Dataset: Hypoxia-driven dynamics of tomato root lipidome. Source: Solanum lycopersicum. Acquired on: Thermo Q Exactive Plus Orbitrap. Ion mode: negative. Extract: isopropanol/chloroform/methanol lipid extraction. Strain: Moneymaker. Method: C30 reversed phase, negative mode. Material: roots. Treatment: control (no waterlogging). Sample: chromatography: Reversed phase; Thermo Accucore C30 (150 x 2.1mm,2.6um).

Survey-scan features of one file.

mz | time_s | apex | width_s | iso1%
265.144 | 329 | 1.4e5 | 11 | -
112.945 | 329 | 1.3e5 | 13 | -
112.980 | 329 | 1.2e5 | 30 | -
115.941 | 329 | 7.0e4 | 37 | -
497.316 | 329 | 6.8e4 | 10 | -
429.195 | 329 | 6.4e4 | 14 | -
437.206 | 329 | 5.0e4 | 19 | -
100.929 | 329 | 4.8e4 | 34 | -
349.242 | 331 | 2.1e5 | 10 | -
115.915 | 331 | 1.6e5 | 19 | -
375.275 | 331 | 1.5e5 | 13 | -
496.973 | 331 | 5.5e4 | 23 | -
339.233 | 332 | 3.1e5 | 26 | 30
279.233 | 332 | 2.4e5 | 11 | 20
112.988 | 332 | 1.3e5 | 47 | -
193.931 | 332 | 1.0e5 | 53 | -
159.041 | 332 | 1.0e5 | 44 | -
325.239 | 332 | 9.0e4 | 19 | -
383.260 | 332 | 7.4e4 | 14 | -
498.970 | 332 | 5.6e4 | 23 | -
598.932 | 332 | 4.7e4 | 39 | -
226.978 | 334 | 2.4e5 | 42 | -
113.023 | 334 | 2.0e5 | 20 | -
159.039 | 334 | 1.2e5 | 31 | -
176.912 | 334 | 1.1e5 | 6 | -
538.133 | 334 | 9.3e4 | 9 | 43
158.980 | 334 | 8.6e4 | 30 | -
422.162 | 334 | 6.5e4 | 17 | -
612.948 | 334 | 6.2e4 | 37 | -
248.960 | 334 | 5.9e4 | 22 | -
159.982 | 334 | 5.8e4 | 44 | -
112.998 | 334 | 5.4e4 | 15 | -
115.923 | 336 | 1.2e5 | 35 | -
116.931 | 336 | 7.5e4 | 76 | -
158.990 | 336 | 4.9e4 | 28 | -
144.928 | 337 | 9.9e4 | 36 | -
112.980 | 339 | 8.9e4 | 12 | -
100.925 | 340 | 5.2e5 | 58 | -
115.915 | 340 | 1.5e5 | 23 | -
341.143 | 340 | 9.6e4 | 22 | -
386.141 | 341 | 1.2e5 | 13 | -
116.924 | 341 | 9.8e4 | 39 | -
115.915 | 342 | 1.7e5 | 8 | -
115.916 | 342 | 1.4e5 | 11 | -
144.917 | 344 | 9.0e4 | 11 | -
132.927 | 345 | 5.6e4 | 10 | -
147.920 | 347 | 2.8e5 | 355 | -
115.960 | 347 | 1.5e5 | 35 | -
158.981 | 347 | 9.3e4 | 27 | -
408.335 | 347 | 7.9e4 | 9 | -
462.254 | 347 | 5.2e4 | 6 | -
265.144 | 348 | 1.1e5 | 8 | -
112.989 | 349 | 8.9e4 | 8 | -
132.873 | 349 | 5.2e4 | 97 | -
130.928 | 350 | 4.0e5 | 201 | -
116.931 | 350 | 6.8e4 | 36 | -
102.936 | 350 | 5.4e4 | 33 | -
341.270 | 350 | 5.2e4 | 14 | -
132.927 | 350 | 5.2e4 | 44 | -
112.988 | 352 | 7.8e4 | 26 | -
163.896 | 353 | 6.5e4 | 43 | -
158.892 | 353 | 5.6e4 | 47 | -
244.849 | 356 | 1.3e5 | 59 | -
193.931 | 356 | 8.7e4 | 166 | -
113.023 | 359 | 1.4e5 | 10 | -
144.980 | 359 | 9.1e4 | 35 | -
179.892 | 359 | 8.1e4 | 59 | -
457.318 | 359 | 5.1e4 | 8 | -
419.876 | 361 | 5.7e4 | 47 | -
144.916 | 362 | 9.8e4 | 33 | -
112.980 | 362 | 7.5e4 | 20 | -
144.928 | 363 | 9.4e4 | 23 | -
228.854 | 363 | 8.3e4 | 64 | -
335.912 | 363 | 6.7e4 | 47 | -
144.867 | 364 | 7.0e4 | 27 | -
134.921 | 368 | 2.1e5 | 74 | -
116.887 | 368 | 5.6e4 | 17 | -
112.946 | 368 | 5.3e4 | 24 | -
144.928 | 369 | 1.0e5 | 23 | -
116.931 | 371 | 6.9e4 | 25 | -
176.913 | 372 | 1.4e5 | 5 | -
471.333 | 373 | 7.7e4 | 27 | -
552.331 | 373 | 7.0e4 | 13 | 35
112.998 | 373 | 5.9e4 | 8 | -
116.924 | 375 | 8.2e4 | 22 | -
287.904 | 375 | 6.8e4 | 70 | -
213.918 | 376 | 1.1e5 | 47 | -
112.988 | 376 | 8.5e4 | 26 | -
201.849 | 377 | 6.0e4 | 62 | -
415.882 | 379 | 6.3e4 | 44 | -
100.925 | 381 | 4.4e5 | 52 | -
293.870 | 382 | 1.0e5 | 67 | -
305.897 | 382 | 5.0e4 | 61 | -
115.915 | 384 | 1.5e5 | 17 | -
144.978 | 384 | 9.5e4 | 42 | -
158.968 | 384 | 7.6e4 | 44 | -
132.917 | 384 | 4.8e4 | 14 | -
145.050 | 388 | 3.0e5 | 20 | -
257.909 | 388 | 2.3e5 | 58 | -
371.886 | 388 | 6.4e4 | 49 | -
417.876 | 389 | 3.6e5 | 114 | -
228.906 | 389 | 8.0e4 | 19 | -
299.259 | 389 | 7.4e4 | 23 | -
148.938 | 391 | 1.1e5 | 40 | -
115.879 | 392 | 1.4e5 | 6 | -
115.915 | 392 | 1.3e5 | 33 | -
144.928 | 392 | 1.0e5 | 30 | -
144.865 | 392 | 9.8e4 | 108 | -
116.886 | 392 | 7.1e4 | 83 | -
202.939 | 392 | 5.9e4 | 66 | -
116.931 | 393 | 7.2e4 | 40 | -
112.998 | 393 | 7.2e4 | 24 | -
132.927 | 393 | 4.9e4 | 26 | -
159.039 | 398 | 1.3e5 | 28 | -
112.980 | 398 | 1.1e5 | 22 | -
176.912 | 398 | 1.0e5 | 21 | -
191.107 | 398 | 4.9e4 | 11 | -
127.039 | 399 | 9.0e4 | 73 | -
112.990 | 401 | 4.8e4 | 11 | -
551.199 | 402 | 5.0e4 | 19 | -
115.959 | 404 | 1.4e5 | 48 | -
384.161 | 404 | 8.0e4 | 20 | -
485.349 | 405 | 3.0e5 | 24 | 36
501.314 | 405 | 1.6e5 | 17 | 33
112.946 | 405 | 1.1e5 | 22 | -
158.911 | 405 | 1.1e5 | 20 | -
159.041 | 405 | 1.0e5 | 12 | -
113.023 | 407 | 1.8e5 | 14 | -
112.988 | 407 | 1.3e5 | 39 | -
144.959 | 407 | 1.1e5 | 19 | -
107.925 | 407 | 5.9e4 | 21 | -
483.196 | 407 | 5.5e4 | 17 | -
655.160 | 407 | 4.7e4 | 16 | -
339.233 | 409 | 4.9e5 | 20 | 30
146.921 | 409 | 3.6e5 | 139 | -
255.233 | 409 | 2.4e5 | 12 | 22
514.133 | 409 | 2.3e5 | 20 | 44
301.239 | 409 | 1.7e5 | 19 | 26
248.960 | 409 | 1.6e5 | 19 | -
112.945 | 409 | 1.4e5 | 23 | -
383.259 | 409 | 1.2e5 | 19 | 37
353.164 | 409 | 1.0e5 | 8 | -
398.161 | 409 | 9.3e4 | 19 | -
437.206 | 409 | 8.5e4 | 19 | -
371.154 | 409 | 6.6e4 | 19 | -
610.391 | 409 | 6.4e4 | 6 | -
294.951 | 409 | 5.8e4 | 20 | -
643.179 | 409 | 5.4e4 | 20 | -
226.978 | 410 | 3.0e5 | 37 | -
158.968 | 410 | 1.7e5 | 37 | -
597.189 | 410 | 6.8e4 | 20 | 36
280.898 | 410 | 6.2e4 | 19 | -
410.843 | 410 | 5.3e4 | 29 | -
115.915 | 412 | 1.3e5 | 27 | -
367.286 | 413 | 5.1e4 | 22 | -
113.023 | 418 | 1.6e5 | 13 | -
115.960 | 418 | 1.3e5 | 48 | -
144.979 | 418 | 8.1e4 | 19 | -
116.968 | 418 | 7.0e4 | 37 | -
500.368 | 421 | 3.1e5 | 23 | -
116.924 | 423 | 1.1e5 | 14 | -
144.928 | 424 | 9.1e4 | 15 | -
426.172 | 426 | 4.4e5 | 17 | 37
381.174 | 426 | 3.9e5 | 17 | 21
596.394 | 426 | 1.2e5 | 23 | 35
306.907 | 426 | 5.1e4 | 25 | -
541.151 | 426 | 4.8e4 | 6 | -
115.915 | 427 | 1.6e5 | 45 | -
115.880 | 427 | 1.2e5 | 12 | -
148.938 | 427 | 1.1e5 | 193 | -
112.980 | 427 | 1.1e5 | 15 | -
327.254 | 427 | 9.4e4 | 11 | 26
281.249 | 427 | 9.2e4 | 15 | -
540.149 | 427 | 8.3e4 | 17 | -
159.982 | 427 | 6.6e4 | 42 | -
112.998 | 429 | 7.4e4 | 17 | -
418.877 | 430 | 1.6e5 | 34 | -
144.916 | 430 | 1.1e5 | 47 | -
115.941 | 430 | 7.1e4 | 58 | -
100.925 | 432 | 4.5e5 | 36 | -
244.849 | 432 | 1.2e5 | 33 | -
116.931 | 432 | 6.6e4 | 30 | -
257.909 | 437 | 1.7e5 | 36 | -
301.904 | 437 | 9.9e4 | 20 | -
144.928 | 437 | 9.5e4 | 28 | -
670.446 | 437 | 9.1e4 | 8 | 38
501.371 | 437 | 7.0e4 | 23 | -
119.931 | 437 | 5.5e4 | 20 | -
566.347 | 438 | 8.8e4 | 13 | 25
163.921 | 438 | 5.3e4 | 112 | -
508.341 | 440 | 4.7e5 | 17 | 30
456.833 | 440 | 4.9e4 | 85 | -
201.849 | 441 | 5.2e4 | 45 | -
856.535 | 441 | 4.8e4 | 39 | -
193.932 | 443 | 7.3e4 | 11 | -
112.980 | 444 | 1.1e5 | 6 | -
627.412 | 444 | 6.0e4 | 9 | 39
112.988 | 448 | 1.3e5 | 22 | -
116.923 | 449 | 8.8e4 | 27 | -
525.380 | 449 | 7.8e4 | 6 | 42
